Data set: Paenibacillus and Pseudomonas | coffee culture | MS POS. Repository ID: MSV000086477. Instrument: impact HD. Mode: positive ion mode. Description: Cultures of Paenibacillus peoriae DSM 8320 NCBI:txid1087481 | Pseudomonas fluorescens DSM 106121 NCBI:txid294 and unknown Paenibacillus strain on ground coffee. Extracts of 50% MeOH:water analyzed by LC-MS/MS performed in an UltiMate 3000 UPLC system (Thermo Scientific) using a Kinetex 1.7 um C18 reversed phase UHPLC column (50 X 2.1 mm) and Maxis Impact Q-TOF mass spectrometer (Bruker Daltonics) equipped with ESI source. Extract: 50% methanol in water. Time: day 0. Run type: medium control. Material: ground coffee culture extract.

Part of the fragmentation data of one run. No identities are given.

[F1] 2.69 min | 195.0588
#m/z;intensidad %
83.0105;5
107.0165;7
110.0280;15
121.0346;13
122.0430;23
123.0027;9
123.0510;24
135.0537;9
136.0614;6
138.0285;67
149.0715;100
150.0756;9
195.0585;19

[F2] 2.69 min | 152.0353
#m/z;intensidad %
79.0042;21
95.9984;36
104.0040;8
104.9993;8
105.0121;7
106.0210;47
107.0228;7
117.0155;25
122.0198;13
123.0237;7
133.0137;74
134.0213;100
135.0244;8
152.0352;13

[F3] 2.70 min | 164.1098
#m/z;intensidad %
88.9903;18
106.0212;24
107.0294;100
108.0375;21
120.0042;25
120.0398;34
126.9872;29
133.0137;27
134.0217;43
136.0372;21
146.0231;16
149.0121;34
162.0208;16
164.1103;61

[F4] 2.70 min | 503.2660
#m/z;intensidad %
86.0480;47
102.0098;22
110.0279;26
126.0884;23
132.0629;29
163.0058;41
197.1005;39
211.1184;23
215.1127;62
243.1109;100
244.1128;20
457.2153;25
500.1948;40
501.1889;50

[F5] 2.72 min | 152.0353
#m/z;intensidad %
79.0039;23
88.9904;6
95.9985;39
104.0047;6
104.9910;6
105.0127;10
106.0215;52
116.0071;10
117.0157;24
122.0189;7
133.0139;72
134.0217;100
135.0255;8
152.0353;11

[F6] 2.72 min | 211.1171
#m/z;intensidad %
70.0124;44
86.0479;10
98.0144;39
114.0490;32
127.0480;9
137.0694;15
138.0901;47
153.0310;12
154.0389;47
167.0377;23
183.1189;32
194.0884;10
209.1023;10
211.1175;100

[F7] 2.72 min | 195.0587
#m/z;intensidad %
83.0108;6
107.0282;8
110.0276;23
122.0422;4
123.0022;13
123.0505;6
134.0209;4
138.0284;100
139.0315;6
149.0717;27
195.0588;32

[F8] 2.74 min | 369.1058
#m/z;intensidad %
98.0515;9
120.0396;17
135.0052;14
144.9914;24
163.0056;100
164.0085;11
176.0402;8
177.0237;38
188.0405;13
192.0733;8
214.0814;18
325.1418;9
326.1274;8
367.1546;23

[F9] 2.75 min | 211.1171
#m/z;intensidad %
70.0126;73
71.9930;14
98.0141;47
105.0259;25
114.0490;50
127.0454;12
138.0905;72
149.0712;11
154.0383;64
161.0736;17
166.0889;11
167.0377;13
183.1191;34
211.1178;100

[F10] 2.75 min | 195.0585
#m/z;intensidad %
83.0108;6
107.0286;7
110.0281;24
123.0018;12
138.0284;100
139.0322;5
149.0718;22
193.0215;4
195.0590;32

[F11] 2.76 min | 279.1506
#m/z;intensidad %
86.0482;8
103.0095;12
108.0021;11
120.0397;100
121.0421;10
136.0369;7
150.0190;13
162.0573;7
166.0529;6
177.0226;7
190.0567;7
221.0559;10
237.0776;6
277.1341;8

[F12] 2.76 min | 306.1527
#m/z;intensidad %
80.9837;27
95.0025;70
103.0098;30
131.0108;100
136.0383;22
147.0549;23
150.0557;27
160.0425;27
176.0387;24
190.0585;22
244.0722;23
304.1010;50
304.1391;61
306.1531;52

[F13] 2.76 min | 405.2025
#m/z;intensidad %
86.0480;29
110.0284;31
120.0397;100
129.0626;22
136.0371;63
148.0403;23
152.0734;21
165.0696;38
176.0403;23
178.0551;22
195.0593;45
211.1175;23
247.0859;44
403.1783;73

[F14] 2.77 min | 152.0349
#m/z;intensidad %
79.0048;15
82.9638;11
95.9978;17
106.0200;24
108.0016;11
110.0172;21
116.0079;10
117.0147;13
122.0210;6
126.0157;6
133.0133;50
134.0208;100
135.0269;9
152.0362;13

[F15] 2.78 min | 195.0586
#m/z;intensidad %
83.0112;4
95.0026;9
107.0284;5
108.9968;5
110.0281;24
123.0016;10
138.0284;100
139.0312;6
149.0712;13
163.0775;5
195.0587;31

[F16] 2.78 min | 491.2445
#m/z;intensidad %
70.0123;20
86.0481;13
110.0284;14
120.0391;17
136.0380;13
166.0536;15
181.0654;11
183.1189;13
201.0958;21
263.1186;100
264.1220;20
488.2003;18
489.1884;17
489.2180;18

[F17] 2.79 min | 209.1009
#m/z;intensidad %
70.0119;6
135.0534;18
137.0331;12
137.0683;8
138.0896;8
146.0466;11
147.0538;7
148.0631;7
149.0716;40
150.0773;14
161.0737;100
162.0773;9
163.0893;9
209.1004;10

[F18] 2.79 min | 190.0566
#m/z;intensidad %
95.0023;20
108.0009;63
118.0235;18
133.0136;24
134.0219;15
144.0448;23
146.0245;41
147.0317;86
148.0393;34
162.0214;32
162.0579;26
188.0404;17
188.0764;15
190.0568;100

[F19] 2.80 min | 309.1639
#m/z;intensidad %
80.9838;100
86.0474;34
95.9993;41
110.0171;35
120.0397;47
148.0407;33
150.0567;65
160.0427;40
176.0404;49
178.0918;33
261.1375;32
307.1219;37
307.1514;60
307.1846;43

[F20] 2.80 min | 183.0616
#m/z;intensidad %
108.0369;6
115.0123;24
121.0349;9
122.0417;7
133.0382;12
135.0522;11
136.0378;5
137.0697;6
139.0017;6
142.0264;12
148.0626;6
163.0902;16
168.0347;11
183.0614;100

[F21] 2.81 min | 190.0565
#m/z;intensidad %
95.0025;30
95.9980;7
108.0006;42
109.0084;14
118.0235;8
133.0139;17
144.0443;6
146.0239;41
147.0313;26
148.0393;18
160.0412;6
162.0576;10
188.0416;7
190.0569;100

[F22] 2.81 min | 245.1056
#m/z;intensidad %
70.0126;15
108.0006;22
120.0398;58
132.0412;15
146.0240;29
153.0298;11
154.0384;100
159.0582;33
160.0418;16
172.0793;18
188.0408;26
228.0785;12
229.0489;39
245.1063;18

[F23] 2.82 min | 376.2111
#m/z;intensidad %
95.9986;5
120.0390;7
121.0480;10
148.0396;9
165.0693;4
190.0567;5
233.1409;100
234.1434;15
235.1200;22
279.1505;9
374.1507;13
374.1807;9
376.2098;33

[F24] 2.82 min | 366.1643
#m/z;intensidad %
120.0393;23
135.0060;12
136.0240;100
148.0257;46
163.0056;43
166.0540;13
174.0600;14
190.0577;21
202.0582;12
204.0979;46
309.1181;34
322.1268;12
364.1400;35
364.1596;31

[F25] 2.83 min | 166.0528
#m/z;intensidad %
107.0292;32
110.0168;36
120.0401;31
133.0137;93
134.0204;20
136.0374;40
137.0339;44
146.0234;22
147.0321;35
148.0403;100
149.0451;19
152.0590;20
164.0390;21
166.0526;32

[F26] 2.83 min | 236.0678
#m/z;intensidad %
120.0033;31
122.0198;15
133.0138;19
134.0208;10
146.0238;15
147.0312;36
148.0034;100
148.0396;31
149.0102;34
160.0397;8
162.0577;55
172.0437;23
190.0570;83
191.0603;8

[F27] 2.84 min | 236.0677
#m/z;intensidad %
108.0012;10
120.0034;33
122.0191;17
133.0139;20
134.0211;11
146.0236;15
147.0316;36
148.0035;100
148.0393;31
149.0106;32
162.0577;57
172.0443;22
190.0570;81
191.0605;12

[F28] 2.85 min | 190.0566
#m/z;intensidad %
91.0065;17
95.0025;26
108.0002;29
109.0090;16
133.0131;23
135.0426;14
144.0443;19
146.0241;45
147.0313;40
148.0401;27
160.0416;16
162.0580;19
164.0378;19
190.0571;100

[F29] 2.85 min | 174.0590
#m/z;intensidad %
93.0101;17
95.0027;30
117.0166;13
120.0389;12
130.0260;81
131.0330;20
132.0413;16
133.0137;13
134.0219;12
144.0438;13
145.0401;8
146.0582;9
160.0647;14
174.0596;100

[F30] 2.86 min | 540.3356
#m/z;intensidad %
70.0125;11
86.0478;18
110.0279;12
183.1191;48
195.0840;11
211.1174;46
308.1800;12
330.1869;32
350.0900;11
366.1231;18
427.2471;100
428.2494;25
537.2117;11
538.2137;20

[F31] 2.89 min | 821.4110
#m/z;intensidad %
110.0282;32
155.0581;51
156.0419;39
159.0567;19
240.0745;26
341.1580;30
342.1452;25
368.1451;79
369.1308;45
481.2360;29
482.2238;24
805.3768;17
819.4058;17
821.4118;100

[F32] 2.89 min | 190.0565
#m/z;intensidad %
95.0031;17
108.0006;23
133.0135;32
134.0216;16
144.0437;15
146.0234;53
147.0318;42
148.0391;37
160.0413;19
162.0582;32
164.0384;14
172.0437;20
188.0779;15
190.0564;100

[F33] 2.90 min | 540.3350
#m/z;intensidad %
70.0124;17
86.0476;16
110.0270;14
126.0146;10
163.0043;10
183.1188;61
211.1174;55
308.1812;21
330.1865;29
427.2476;100
428.2502;29
537.2325;18
538.2097;39
540.3345;14

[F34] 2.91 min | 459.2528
#m/z;intensidad %
70.0127;19
98.0138;8
126.0142;10
169.1009;31
190.0548;7
197.1003;17
263.1182;100
264.1217;16
360.1795;65
361.1818;17
456.1970;10
457.1603;8
457.1927;15
459.2484;10

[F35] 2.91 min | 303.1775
#m/z;intensidad %
105.0262;38
116.0278;42
119.0443;77
131.0466;75
145.0647;37
146.0609;58
155.0507;37
158.0837;76
183.0865;52
188.0407;40
192.0719;97
211.1213;100
301.1039;38
301.1379;70

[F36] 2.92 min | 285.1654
#m/z;intensidad %
126.0873;33
140.1061;65
150.0562;38
169.0677;30
183.0856;66
195.0633;46
226.0617;52
239.1554;33
240.0790;37
242.0941;33
268.1013;72
270.0914;32
283.0894;51
283.1266;100

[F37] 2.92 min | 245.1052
#m/z;intensidad %
108.0016;47
120.0401;100
122.0205;51
154.0387;74
158.0606;51
159.0347;46
160.0419;64
172.0438;44
188.0417;51
200.0793;58
202.0583;83
229.0493;55
243.0946;46
245.1061;57

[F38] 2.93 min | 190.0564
#m/z;intensidad %
95.0038;14
108.0006;24
130.0268;14
133.0131;33
134.0199;14
144.0440;18
146.0236;57
147.0309;38
148.0388;27
159.0331;22
160.0412;31
162.0211;14
162.0575;29
190.0567;100

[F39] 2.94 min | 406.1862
#m/z;intensidad %
80.9837;9
86.0476;18
110.0276;9
120.0398;20
132.0632;13
136.0376;100
149.0348;12
150.0561;14
152.0714;19
202.0595;11
247.0842;29
263.1543;10
404.1555;26
404.1952;23

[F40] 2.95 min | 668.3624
#m/z;intensidad %
70.0130;12
110.0282;20
184.0772;21
201.0953;18
212.0762;86
229.1307;100
230.1329;12
258.0883;14
343.1812;15
407.1607;13
440.2428;49
665.2625;18
666.2408;27
666.3270;27

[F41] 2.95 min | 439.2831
#m/z;intensidad %
70.0124;24
86.0477;20
120.0396;26
126.0163;10
136.0375;10
155.1201;15
183.1189;26
211.1174;27
229.1299;100
230.1340;16
326.1921;74
327.1962;16
437.1675;24
437.2072;23

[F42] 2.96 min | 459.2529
#m/z;intensidad %
70.0127;25
120.0392;19
126.0152;17
163.0059;27
169.1008;42
195.0577;14
197.0985;25
263.1179;100
264.1227;14
360.1793;89
361.1812;20
456.1593;16
456.1983;24
457.1958;43

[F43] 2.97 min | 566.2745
#m/z;intensidad %
110.0284;85
155.0582;34
156.0425;92
157.0446;7
159.0579;100
160.0610;12
187.0571;6
197.1004;9
324.1303;8
325.1152;11
342.1429;11
520.2637;13
548.2604;6
566.2733;37

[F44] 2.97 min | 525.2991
#m/z;intensidad %
86.0478;26
110.0283;92
156.0423;6
158.0837;13
166.0273;6
209.0757;14
227.0895;100
228.0918;9
251.1280;7
340.1839;7
436.2488;9
522.1826;9
523.2075;9
525.2972;28

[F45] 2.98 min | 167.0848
#m/z;intensidad %
95.0129;12
109.0104;9
109.0324;29
110.0367;6
121.0371;7
123.0144;8
125.0303;7
133.0141;7
137.0333;100
138.0409;69
139.0448;11
148.0395;7
152.0589;33
167.0859;13

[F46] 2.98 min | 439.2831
#m/z;intensidad %
70.0127;27
86.0478;27
110.0261;11
120.0399;18
155.1198;10
167.1213;12
183.1187;43
211.1174;34
229.1305;100
230.1344;16
326.1920;67
327.1951;13
437.1727;31
437.1947;30

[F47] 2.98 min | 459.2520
#m/z;intensidad %
70.0125;38
86.0479;31
98.0514;43
110.0282;37
120.0390;43
163.0071;24
169.1010;31
195.0581;29
263.1189;87
263.1537;37
300.1073;27
360.1792;84
456.1977;72
457.1947;100

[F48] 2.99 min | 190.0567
#m/z;intensidad %
95.0027;19
108.0014;17
116.0077;21
133.0151;17
144.0451;17
146.0235;32
147.0311;58
160.0394;16
162.0207;16
162.0574;21
174.0591;15
188.0410;24
188.0789;21
190.0567;100

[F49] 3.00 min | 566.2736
#m/z;intensidad %
110.0282;100
155.0584;42
156.0422;67
159.0575;100
160.0609;11
197.1003;10
296.1336;8
324.1298;10
325.1155;9
342.1433;9
520.2637;16
564.2325;8
564.3032;8
566.2725;29

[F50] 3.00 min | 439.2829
#m/z;intensidad %
70.0121;21
86.0483;23
116.0289;27
120.0404;16
126.0147;12
126.0875;20
136.0377;11
183.1190;100
184.1202;12
211.1176;90
229.1301;68
326.1923;34
437.1687;23
437.2007;24

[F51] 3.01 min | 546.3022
#m/z;intensidad %
84.0319;3
86.0480;3
110.0278;2
147.0082;3
195.0587;5
295.1526;3
313.1631;4
366.2307;28
367.2341;8
384.2426;21
385.2442;5
543.2451;4
544.2256;6
546.3033;100

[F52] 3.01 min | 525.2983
#m/z;intensidad %
86.0484;50
110.0279;100
120.0394;16
170.0851;18
197.1009;21
214.0809;25
227.0885;69
334.0929;19
366.1233;19
522.1782;39
522.2162;33
522.2898;27
523.2054;47
525.2906;30

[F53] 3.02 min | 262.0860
#m/z;intensidad %
80.9847;49
134.0212;38
136.0354;43
146.0233;61
160.0421;43
164.0742;69
174.0232;48
190.0568;43
202.0228;57
202.0584;53
216.0765;44
218.0564;41
260.1069;100
260.1422;52

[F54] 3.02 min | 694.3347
#m/z;intensidad %
86.0479;34
110.0282;88
120.0395;35
155.0575;36
156.0429;70
159.0571;100
163.0054;25
197.1016;22
240.0764;40
342.1424;32
691.2924;57
691.3350;76
692.2441;60
692.3610;95

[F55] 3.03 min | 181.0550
#m/z;intensidad %
83.0000;21
91.0071;6
96.9826;6
111.0013;73
121.0338;7
122.0428;4
135.0539;5
136.0609;7
139.0015;100
139.0376;14
140.0058;7
150.0567;4
163.0420;5
181.0550;62

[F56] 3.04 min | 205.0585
#m/z;intensidad %
115.0121;30
116.0197;28
117.0270;41
122.0197;17
141.0328;22
144.0205;23
145.0282;49
160.0425;17
162.0350;30
163.0403;39
178.0555;90
187.0559;19
190.0332;16
205.0594;100

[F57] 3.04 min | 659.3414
#m/z;intensidad %
120.0397;13
141.0655;22
169.0645;35
199.0798;16
227.0784;39
229.0941;12
245.1049;10
247.1073;10
316.1495;12
344.1681;100
345.1709;19
491.2450;13
657.3187;8
659.3421;37

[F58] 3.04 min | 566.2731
#m/z;intensidad %
110.0283;95
155.0583;33
156.0423;75
159.0581;100
160.0606;13
197.0996;11
324.1310;9
325.1146;11
520.2631;15
563.2368;9
564.2316;15
564.2568;14
564.3376;20
566.2735;43

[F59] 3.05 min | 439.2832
#m/z;intensidad %
70.0128;38
86.0478;47
95.9983;30
110.0276;27
120.0392;42
136.0384;21
146.0236;19
183.1194;90
211.1176;100
229.1299;61
326.1937;33
436.1723;26
437.1664;50
437.2050;56

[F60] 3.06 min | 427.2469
#m/z;intensidad %
70.0122;10
86.0481;100
87.0509;9
120.0402;11
154.0883;14
183.1187;20
197.1004;61
203.1115;22
211.1164;12
216.0963;17
225.0985;11
328.2076;15
425.1712;26
425.2389;10

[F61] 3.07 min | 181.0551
#m/z;intensidad %
82.9989;22
91.0070;10
95.0011;14
110.0176;10
111.0004;46
121.0348;38
122.0417;20
136.0616;18
138.0533;10
139.0013;100
139.0384;11
150.0555;28
151.0634;17
181.0561;59

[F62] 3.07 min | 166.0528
#m/z;intensidad %
104.0050;8
105.0117;9
109.0092;28
120.0034;5
122.0187;5
123.0036;5
124.0358;18
133.0135;47
140.0338;4
148.0398;100
149.0437;7
151.0264;9
166.0534;25

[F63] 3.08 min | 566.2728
#m/z;intensidad %
86.0483;10
110.0283;100
155.0571;28
156.0424;97
159.0576;93
181.1396;14
197.0993;15
225.1345;10
324.1303;10
520.2662;15
563.2446;13
564.2297;28
564.3185;17
566.2730;48

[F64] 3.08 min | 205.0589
#m/z;intensidad %
120.0402;24
123.0152;29
130.0261;31
133.0135;42
134.0209;30
146.0253;24
148.0395;100
158.0251;47
160.0419;41
161.0344;38
162.0554;30
176.0381;30
178.0548;34
188.0402;22

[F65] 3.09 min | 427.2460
#m/z;intensidad %
86.0478;100
183.1190;13
185.0979;14
195.0595;11
197.1000;71
203.1127;22
216.0967;20
267.1291;37
281.1318;12
313.1385;29
424.1705;11
424.2023;12
425.1693;34
425.1953;32

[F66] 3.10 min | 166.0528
#m/z;intensidad %
104.0055;9
109.0090;34
110.0174;10
122.0181;6
123.0030;6
123.0523;5
124.0341;17
133.0140;52
140.0346;6
147.0315;8
148.0396;100
149.0428;9
151.0278;10
166.0537;28

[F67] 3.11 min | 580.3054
#m/z;intensidad %
86.0483;20
110.0281;17
170.0607;20
183.0819;45
197.1001;100
211.0813;25
225.0987;63
228.1102;27
339.1527;14
407.2206;39
452.2425;51
577.2596;17
578.2126;20
578.2515;23

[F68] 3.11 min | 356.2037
#m/z;intensidad %
80.9833;20
86.0485;56
137.0232;24
188.0410;24
197.0997;45
298.0890;19
310.1269;21
312.1072;19
312.1416;21
331.1503;21
338.1211;21
340.1392;20
354.1209;79
354.1599;100

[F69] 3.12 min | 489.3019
#m/z;intensidad %
84.0322;20
86.0480;49
98.0510;26
120.0402;18
152.0718;65
180.0710;54
231.0901;26
235.1190;18
242.1276;17
243.1090;18
298.0933;17
486.2087;40
487.2049;59
489.3011;100

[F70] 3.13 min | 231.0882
#m/z;intensidad %
108.0248;4
121.0350;32
162.0218;5
186.0610;6
187.0624;6
188.0416;4
188.0786;5
199.0586;18
214.0546;6
215.0554;100
216.0624;44
217.0660;4
231.0880;50

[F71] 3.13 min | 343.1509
#m/z;intensidad %
86.0479;13
95.9982;62
120.0395;82
121.0427;8
128.0096;11
146.0238;100
166.0541;17
174.0585;10
184.0670;27
282.0928;9
326.1217;9
341.1369;20
341.1743;17
343.1531;57

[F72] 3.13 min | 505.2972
#m/z;intensidad %
70.0126;9
141.0280;6
152.0715;60
153.0754;6
155.0471;6
180.0708;46
181.0743;6
183.1187;8
209.1018;9
211.1163;6
240.1482;5
328.2084;4
406.2233;12
505.2977;100

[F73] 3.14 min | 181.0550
#m/z;intensidad %
95.0145;11
109.0324;15
110.0418;4
111.0001;5
111.0490;24
137.0338;11
138.0410;100
139.0014;8
139.0489;65
140.0514;4
181.0570;4

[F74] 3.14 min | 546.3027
#m/z;intensidad %
86.0481;10
110.0287;13
120.0398;16
136.0377;9
163.0061;10
207.0858;8
313.1654;15
366.2307;27
367.2321;9
384.2453;24
385.2429;7
543.2554;19
544.2248;27
546.3030;100

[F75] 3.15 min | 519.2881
#m/z;intensidad %
86.0474;33
110.0279;94
120.0398;100
152.0721;25
163.0057;25
165.0690;22
227.0898;61
233.1396;23
261.1036;31
276.1135;29
407.2210;23
516.2103;24
517.2028;25
517.2360;24

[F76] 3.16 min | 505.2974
#m/z;intensidad %
70.0127;8
141.0286;6
152.0720;45
153.0757;5
180.0711;34
181.0744;4
183.1191;6
209.1014;9
211.1166;4
328.2086;3
360.2160;4
406.2240;13
407.2256;3
505.2978;100

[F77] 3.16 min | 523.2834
#m/z;intensidad %
86.0479;25
110.0282;100
120.0398;25
121.0429;9
156.0420;7
209.0770;11
227.0891;69
228.0913;8
434.2334;8
520.2024;12
520.3118;12
521.2275;12
521.2960;9
523.2816;25

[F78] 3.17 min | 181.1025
#m/z;intensidad %
94.0186;10
95.0135;21
109.0320;13
111.0481;21
136.0609;11
137.0331;17
138.0411;100
139.0485;61
140.0330;14
144.0438;13
162.0577;11
163.0603;10
164.0695;12
181.1037;25

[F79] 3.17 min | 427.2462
#m/z;intensidad %
86.0477;100
120.0395;30
154.0885;75
163.0050;27
183.1189;21
188.0408;27
195.0576;32
197.0995;68
267.1306;29
313.1353;29
424.1662;25
424.2098;25
425.1726;68
425.2010;69

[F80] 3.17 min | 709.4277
#m/z;intensidad %
183.1186;69
184.0777;43
211.1178;100
241.1074;20
269.1048;23
310.1961;37
367.2197;20
368.1790;33
550.3302;28
706.3120;35
706.3655;30
707.2760;33
707.3401;45
709.4264;77

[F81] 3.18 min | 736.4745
#m/z;intensidad %
86.0479;20
98.0503;38
181.1388;81
193.1413;48
211.1530;20
237.1362;100
239.1529;26
244.1064;79
606.3636;26
733.3152;31
733.3748;33
734.3058;38
734.3726;35
736.4665;41

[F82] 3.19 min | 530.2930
#m/z;intensidad %
70.0123;10
120.0401;10
127.0467;35
155.0465;51
156.0468;6
214.0817;8
229.1301;100
230.1338;12
284.1186;8
302.1325;7
527.2073;6
527.2350;6
528.2009;10
528.2543;9

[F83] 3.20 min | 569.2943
#m/z;intensidad %
110.0278;13
120.0397;10
152.0713;31
159.0586;9
180.0712;21
183.1180;15
211.1167;10
216.0970;39
259.0877;12
328.2088;15
456.2039;14
566.2614;17
567.2391;18
569.2939;100

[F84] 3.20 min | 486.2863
#m/z;intensidad %
84.0326;40
86.0473;73
110.0275;42
120.0401;37
128.1032;100
152.0719;51
180.0696;39
183.1191;35
229.1304;27
230.1135;33
242.1264;45
243.1089;35
483.2075;51
484.1948;89

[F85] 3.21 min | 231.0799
#m/z;intensidad %
146.0243;30
148.0400;28
160.0413;57
172.0445;30
174.0585;33
186.0621;44
187.0644;26
188.0448;31
188.0780;31
214.0581;37
215.0558;51
216.0545;38
229.0749;35
231.0801;100

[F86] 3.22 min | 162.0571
#m/z;intensidad %
91.0067;5
104.0034;4
106.0213;6
117.0163;4
118.0240;8
119.0311;8
120.0397;53
121.0428;3
132.0377;3
134.0213;10
134.0579;7
144.0459;4
160.0504;8
162.0581;100

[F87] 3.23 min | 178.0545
#m/z;intensidad %
120.0036;35
126.9869;45
133.0147;60
134.0212;79
137.0328;64
138.0409;43
139.0496;38
148.0400;43
149.0130;57
150.0556;31
151.0521;34
152.0599;33
176.0762;34
178.0551;100

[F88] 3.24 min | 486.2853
#m/z;intensidad %
83.9951;22
86.0481;100
128.1038;30
131.0787;26
152.0724;48
180.0717;24
197.0996;45
214.0809;36
227.1138;46
242.1271;89
243.1126;63
483.2142;26
484.1889;50
484.2222;40

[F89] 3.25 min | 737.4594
#m/z;intensidad %
98.0509;84
211.1536;61
212.1564;12
237.1351;11
239.1521;52
245.0898;17
338.2300;40
395.2557;30
578.3653;11
606.3593;23
734.3204;12
734.3783;10
735.3190;11
737.4606;100

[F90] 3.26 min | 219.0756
#m/z;intensidad %
131.0467;39
133.0128;38
148.0392;68
159.0477;67
160.0421;59
161.0255;98
174.0571;66
175.0434;48
176.0423;80
176.0751;48
177.0515;43
200.0441;38
204.0536;43
219.0765;100

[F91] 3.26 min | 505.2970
#m/z;intensidad %
70.0127;12
80.9840;13
98.0508;22
120.0395;15
152.0720;72
180.0711;56
183.1182;16
209.1006;12
211.1198;13
233.1392;17
502.1852;22
503.2122;27
503.2853;24
505.2973;100
